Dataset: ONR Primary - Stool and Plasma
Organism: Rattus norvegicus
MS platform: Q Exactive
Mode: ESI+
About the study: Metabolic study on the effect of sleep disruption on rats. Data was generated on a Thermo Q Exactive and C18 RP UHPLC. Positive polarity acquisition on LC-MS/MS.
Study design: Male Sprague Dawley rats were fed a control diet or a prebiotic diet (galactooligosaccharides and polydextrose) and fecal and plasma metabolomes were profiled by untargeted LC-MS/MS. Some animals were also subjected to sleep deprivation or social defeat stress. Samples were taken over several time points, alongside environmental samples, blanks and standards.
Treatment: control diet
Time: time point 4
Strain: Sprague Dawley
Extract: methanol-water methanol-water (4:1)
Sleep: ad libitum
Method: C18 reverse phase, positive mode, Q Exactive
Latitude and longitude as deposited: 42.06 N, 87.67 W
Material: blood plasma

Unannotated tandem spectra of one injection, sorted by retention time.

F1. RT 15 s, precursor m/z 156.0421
156.042 100
74.097 18
110.072 14
130.063 13
96.969 1
112.053 1
95.061 1

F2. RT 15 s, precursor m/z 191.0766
191.077 100
173.030 27
62.983 7
174.014 2
134.019 2
174.998 1

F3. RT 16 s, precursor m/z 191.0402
191.040 100
173.030 21
62.983 6
174.014 1
134.019 1
174.998 1

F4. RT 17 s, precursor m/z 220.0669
177.061 100
220.067 63
159.051 55
87.978 18
104.993 17
203.039 15
80.948 12
162.050 9
62.983 8
160.055 4

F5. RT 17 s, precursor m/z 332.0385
211.996 100
80.949 42
211.105 19
332.038 15
191.040 14
164.030 11
164.919 9
169.986 8
162.050 8
62.983 8

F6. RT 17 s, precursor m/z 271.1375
135.003 100
214.006 57
140.068 19
96.922 13
80.948 8
82.946 5
212.975 4

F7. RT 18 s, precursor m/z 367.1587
140.068 100
191.077 31
191.040 31
135.003 27
194.022 6
74.097 5
80.948 4

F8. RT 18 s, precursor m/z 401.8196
169.986 100
226.045 26
164.030 19
164.930 15
80.948 12
164.919 10
120.003 7
191.040 6
273.963 6
347.274 5

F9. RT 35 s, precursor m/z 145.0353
122.019 100
121.966 10
97.008 8
84.960 6
145.036 5

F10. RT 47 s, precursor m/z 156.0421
156.042 100
113.964 96
72.938 74
131.974 61
90.948 26
74.097 15
115.965 14
110.072 13
114.966 9
132.976 9

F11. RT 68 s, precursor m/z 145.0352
122.019 100
118.065 11
121.966 9
84.960 9
97.008 8

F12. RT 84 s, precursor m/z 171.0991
148.977 100
130.966 34
125.961 21
171.099 13
107.951 12
89.940 11
72.045 10
89.072 6
148.018 6
120.024 6

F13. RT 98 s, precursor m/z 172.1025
148.977 100
149.941 47
130.966 26
125.961 23
172.103 20
150.014 16
90.904 16
107.951 12
89.940 12
131.930 11

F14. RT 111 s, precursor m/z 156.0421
113.964 100
72.938 86
156.042 81
131.974 58
90.948 26
115.964 13
74.097 11
114.966 10
130.063 9
133.974 6

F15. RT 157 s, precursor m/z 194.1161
194.117 100
135.044 43
58.066 12
84.960 4
107.050 2

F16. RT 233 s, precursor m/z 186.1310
163.115 100
79.022 70
95.016 42
93.037 34
84.960 33
74.097 23
101.924 21

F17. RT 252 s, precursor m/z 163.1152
113.964 100
131.974 58
72.938 33
139.982 18
90.948 18
140.030 10
116.966 8
163.113 6
79.022 5
154.990 5

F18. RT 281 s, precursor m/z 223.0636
223.064 100
199.996 28
176.980 22
219.090 19
56.966 12
200.973 10
84.960 10
118.066 9
88.957 9
54.036 8

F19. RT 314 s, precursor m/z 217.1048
217.105 100
157.026 12
109.918 8
70.066 8
77.024 7

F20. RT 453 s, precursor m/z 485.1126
485.113 100
388.823 10
356.145 8
473.271 8
189.896 7
311.848 7
150.999 7

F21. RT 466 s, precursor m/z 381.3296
381.330 100
145.043 24
129.048 15
332.072 7
120.103 6
66.998 6

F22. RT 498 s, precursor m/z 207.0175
115.964 100
133.975 42
184.001 12
165.114 8
165.991 7
156.991 5
80.949 4

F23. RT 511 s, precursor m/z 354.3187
95.016 100
93.037 66
131.089 53
117.073 48
79.022 44
331.303 36
75.027 22
77.006 22
313.291 22
71.086 20

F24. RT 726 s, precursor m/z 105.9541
64.928 100
65.941 45
97.008 41
56.966 12
78.998 6

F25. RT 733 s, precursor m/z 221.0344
198.019 100
84.960 45
221.034 18
154.029 14
102.971 10
210.922 9
199.022 5
113.049 5
127.845 5
